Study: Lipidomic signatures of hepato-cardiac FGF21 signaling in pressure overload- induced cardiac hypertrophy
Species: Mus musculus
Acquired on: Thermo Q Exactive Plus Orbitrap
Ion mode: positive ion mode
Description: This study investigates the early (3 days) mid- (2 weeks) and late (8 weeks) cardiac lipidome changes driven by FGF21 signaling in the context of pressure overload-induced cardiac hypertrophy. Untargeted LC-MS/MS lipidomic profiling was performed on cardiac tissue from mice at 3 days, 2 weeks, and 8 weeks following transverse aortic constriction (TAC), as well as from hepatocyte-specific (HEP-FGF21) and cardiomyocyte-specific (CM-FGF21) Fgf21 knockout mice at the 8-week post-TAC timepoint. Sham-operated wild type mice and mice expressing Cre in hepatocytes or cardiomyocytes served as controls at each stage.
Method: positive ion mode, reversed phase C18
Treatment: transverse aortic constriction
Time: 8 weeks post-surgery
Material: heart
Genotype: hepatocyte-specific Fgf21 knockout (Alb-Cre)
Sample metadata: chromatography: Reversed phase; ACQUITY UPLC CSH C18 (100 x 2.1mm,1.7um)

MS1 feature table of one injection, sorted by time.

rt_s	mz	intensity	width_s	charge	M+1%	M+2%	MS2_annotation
1141	274.1914	2.7e6	19	-	-	-
1141	303.2180	2.7e6	14	-	-	-
1141	292.2385	2.6e6	15	-	-	-
1141	207.1606	2.6e6	14	-	-	-
1141	293.2448	2.6e6	19	-	-	-
1141	294.2652	2.5e6	19	-	-	-
1141	198.1967	2.5e6	12	-	-	-
1141	292.2020	2.5e6	17	-	-	-
1141	214.1915	2.4e6	12	-	-	-
1141	308.2445	2.4e6	113	-	-	-
1141	288.2071	2.4e6	14	-	-	-
1141	235.1555	2.4e6	21	-	-	-
1141	272.2121	2.3e6	8	-	-	-
1141	281.1972	2.2e6	110	-	-	-
1141	346.2602	2.1e6	10	-	-	-
1141	318.2653	2.1e6	281	-	-	-
1141	305.2699	2.1e6	10	-	-	-
1141	289.2023	2.1e6	14	-	-	-
1141	193.1450	2.0e6	15	-	-	-
1141	221.1288	2.0e6	352	-	-	-
1141	181.1449	1.9e6	10	-	-	-
1141	304.2132	1.9e6	14	-	-	-
1141	223.1553	1.8e6	15	-	-	-
1141	183.1858	1.8e6	12	-	-	-
1141	270.1965	1.8e6	14	-	-	-
1141	262.2027	1.8e6	12	-	-	-
1141	319.2493	1.7e6	26	-	-	-
1141	224.1870	1.7e6	15	-	-	-
1141	236.2122	1.6e6	17	-	-	-
1141	295.2128	1.6e6	33	-	-	-
1141	216.1497	1.6e6	22	-	-	-
1141	303.2543	1.6e6	67	-	-	-
1141	268.2131	1.5e6	12	-	-	-
1141	282.2175	1.5e6	26	-	-	-
1141	236.1397	1.5e6	30	-	-	-
1141	265.1660	1.5e6	19	-	-	-
1141	207.1130	1.5e6	58	-	-	-
1141	286.2277	1.5e6	7	-	-	-
1141	279.2542	1.5e6	14	-	-	-
1141	322.2489	1.4e6	14	-	-	-
1141	320.2446	1.4e6	88	-	-	-
1141	250.1551	1.4e6	30	-	-	-
1141	180.1134	1.4e6	67	-	-	-
1141	309.2760	1.3e6	12	-	-	-
1141	321.2286	1.3e6	15	-	-	-
1142	263.2231	2.4e7	12	1	16	10
1142	249.2074	2.3e7	14	1	15	9
1142	264.2071	2.3e7	12	1	16	10
1142	265.2023	1.7e7	14	1	14	-
1142	250.2026	1.6e7	14	1	12	-
1142	251.1867	1.6e7	56	1	13	-
1142	235.1919	1.4e7	14	1	14	-	C13H23N4+
1142	195.1858	1.3e7	14	1	13	16
1142	248.1759	1.1e7	19	1	16	-
1142	186.1239	1.1e7	23	-	-	-
1142	262.1915	9.6e6	15	1	18	-
1142	279.2179	9.3e6	15	-	-	-
1142	251.2230	9.0e6	14	-	-	-
1142	237.2073	9.0e6	14	-	-	-
1142	212.1759	8.7e6	17	-	-	-
1142	262.2278	7.7e6	12	-	-	-
1142	214.1552	7.2e6	17	-	-	-
1142	253.2022	7.0e6	32	1	15	-
1142	278.2227	7.0e6	16	-	-	-
1142	239.1866	6.0e6	23	-	-	-
1142	198.1603	5.9e6	19	-	-	-
1142	267.2179	5.9e6	14	-	-	-
1142	184.1446	5.5e6	19	-	-	-	C9H18N3O+
1142	280.2131	5.4e6	15	-	-	-
1142	236.1868	5.3e6	14	-	-	-
1142	295.2604	5.1e6	12	-	-	-
1142	200.1396	5.1e6	21	-	-	-	C9H18N3O2+
1142	182.1291	4.8e6	23	-	-	-
1142	181.1701	4.7e6	15	-	-	-
1142	168.1134	4.7e6	25	-	-	-
1142	224.1395	4.6e6	19	-	-	-
1142	207.1858	4.5e6	19	-	-	-
1142	226.1551	3.2e6	28	-	-	-
1142	294.2289	3.2e6	19	-	-	-
1142	238.2025	3.1e6	14	-	-	-
1142	296.2444	2.8e6	14	-	-	-
1142	307.2492	2.7e6	15	-	-	-
1142	281.2446	2.5e6	14	-	-	-
1142	222.1695	1.9e6	37	-	-	-
1142	173.1287	1.9e6	21	-	-	-
1142	269.1972	1.9e6	19	-	-	-
1142	211.1555	1.7e6	16	-	-	-
1142	297.2286	1.4e6	26	-	-	-
1142	239.1502	1.3e6	18	-	-	-
1144	282.2287	1.4e6	10	-	-	-
